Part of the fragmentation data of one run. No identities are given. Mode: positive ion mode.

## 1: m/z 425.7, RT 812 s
> 10 %:
425.7, 344.5, 343.5, 240.4, 239.4, 133.2, 89.1
≤ 10 %:
134.2, 109.2, 101.2

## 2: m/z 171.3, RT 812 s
> 10 %:
171.3, 171.3, 130.3, 89.2, 83.2, 73.1, 72.1, 57.1, 55.1
≤ 10 %:
70.1

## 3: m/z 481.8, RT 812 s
> 10 %:
481.8, 465.8, 421.7, 283.5, 177.3, 133.2, 89.1
≤ 10 %:
481.8, 130.2, 71.2

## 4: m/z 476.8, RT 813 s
> 10 %:
382.7, 381.7, 339.6, 271.5, 241.4, 173.5, 171.3, 117.2, 109.2
≤ 10 %:
265.5

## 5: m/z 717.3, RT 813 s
> 10 %:
717.3, 504.8, 503.8, 177.3, 133.2, 89.1, 87.1
≤ 10 %:
221.4, 134.2, 130.2

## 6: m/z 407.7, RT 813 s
> 10 %:
407.7, 195.3, 133.2, 89.1
≤ 10 %:
265.4, 199.3, 177.3, 109.2, 95.2, 69.1

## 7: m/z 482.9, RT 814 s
> 10 %:
465.8, 284.5, 283.5, 177.3, 133.2, 89.1
≤ 10 %:
482.9, 482.8, 466.8, 130.2

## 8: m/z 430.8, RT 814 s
> 10 %:
381.7, 363.6, 349.6, 335.6, 331.6, 321.6, 201.3, 109.2, 95.2, 81.2

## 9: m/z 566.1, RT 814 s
> 10 %:
566.1, 565.9, 327.7, 311.6, 310.6, 309.6, 299.6, 283.6, 282.6, 281.6

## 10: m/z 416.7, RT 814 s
> 10 %:
367.6, 353.6, 335.6, 321.6, 317.6, 307.6, 289.5, 109.2, 95.2, 81.2

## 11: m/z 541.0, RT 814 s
> 10 %:
541.0, 328.5, 327.5, 177.3, 133.2, 89.1
≤ 10 %:
283.5, 239.4, 173.5, 134.2

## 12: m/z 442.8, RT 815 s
> 10 %:
393.7, 375.7, 361.6, 203.3, 149.3, 135.3, 123.2, 109.2, 95.2, 81.2

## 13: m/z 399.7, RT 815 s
> 10 %:
399.7, 333.6, 173.5
≤ 10 %:
317.6, 170.3, 109.2, 97.2, 95.2, 83.2, 81.2

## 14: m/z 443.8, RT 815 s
> 10 %:
443.8, 395.7, 345.6, 173.5, 123.2, 109.2, 95.2
≤ 10 %:
377.7, 349.7, 203.3

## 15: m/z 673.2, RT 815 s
> 10 %:
673.2, 460.7, 459.7, 177.3, 133.2, 89.1
≤ 10 %:
221.4, 134.2, 130.2, 87.1

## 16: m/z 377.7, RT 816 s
> 10 %:
377.7, 195.3, 151.2, 133.2, 130.2, 117.2, 89.1, 85.2, 73.1, 71.2

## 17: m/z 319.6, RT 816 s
> 10 %:
279.5, 279.4, 278.5, 173.5, 166.3, 151.2, 89.1
≤ 10 %:
219.3, 173.5, 71.2

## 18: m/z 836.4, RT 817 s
> 10 %:
593.1, 592.1, 576.1, 539.8, 337.6, 314.6, 313.6, 263.5
≤ 10 %:
173.5, 95.2

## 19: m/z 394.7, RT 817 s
> 10 %:
377.7, 195.3, 133.2, 89.1
≤ 10 %:
378.7, 196.3, 177.3, 151.2, 130.2, 71.2

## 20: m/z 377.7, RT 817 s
> 10 %:
227.4, 213.4, 195.3, 173.5, 151.2, 133.2, 117.2, 89.1, 85.2, 71.2

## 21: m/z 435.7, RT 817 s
> 10 %:
435.7, 244.4
≤ 10 %:
435.8, 387.6, 274.4, 273.4, 243.4, 173.5, 89.1, 87.1

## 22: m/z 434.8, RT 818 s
> 10 %:
285.5, 273.4, 244.4, 243.4
≤ 10 %:
229.4, 217.4, 143.2, 139.2, 121.2, 89.1

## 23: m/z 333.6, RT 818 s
> 10 %:
303.5, 152.3, 151.2, 133.2, 95.2, 90.2, 89.1, 85.2, 81.2, 71.2

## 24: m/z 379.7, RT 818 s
> 10 %:
348.6, 347.6, 320.6, 319.6, 263.5, 195.3, 173.5, 133.2, 95.2, 89.1

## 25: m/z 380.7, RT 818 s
> 10 %:
363.7, 348.6, 320.6, 195.3, 151.2, 133.2, 95.2, 89.1
≤ 10 %:
349.6, 173.5

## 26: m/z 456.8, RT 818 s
> 10 %:
439.8, 421.7, 407.7, 389.7, 123.2, 121.2, 109.2, 95.2, 81.2, 69.1

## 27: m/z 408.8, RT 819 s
> 10 %:
195.3, 133.2, 89.1
≤ 10 %:
363.7, 196.3, 177.3, 173.5, 151.2, 130.2, 73.1

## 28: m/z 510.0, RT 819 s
> 10 %:
300.6, 283.6, 282.6, 282.6, 281.6, 272.5, 271.5, 255.5, 254.5, 87.1

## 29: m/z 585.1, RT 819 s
> 10 %:
585.1, 372.6, 371.6, 177.3, 133.2, 89.1
≤ 10 %:
283.5, 221.4, 134.2, 130.2

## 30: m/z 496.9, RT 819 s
> 10 %:
284.5, 283.5, 177.3, 133.2, 89.1
≤ 10 %:
496.9, 479.9, 239.4, 195.3, 90.2

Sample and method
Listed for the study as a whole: Synechococcus, environmental samples
MS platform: Orbitrap ID-X
Sample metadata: extract: PPL solid-phase extraction; method: Orbitrap ID-X, positive mode, MS2
Data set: DOM Interlab-LCMS 2021 - lab13
Repository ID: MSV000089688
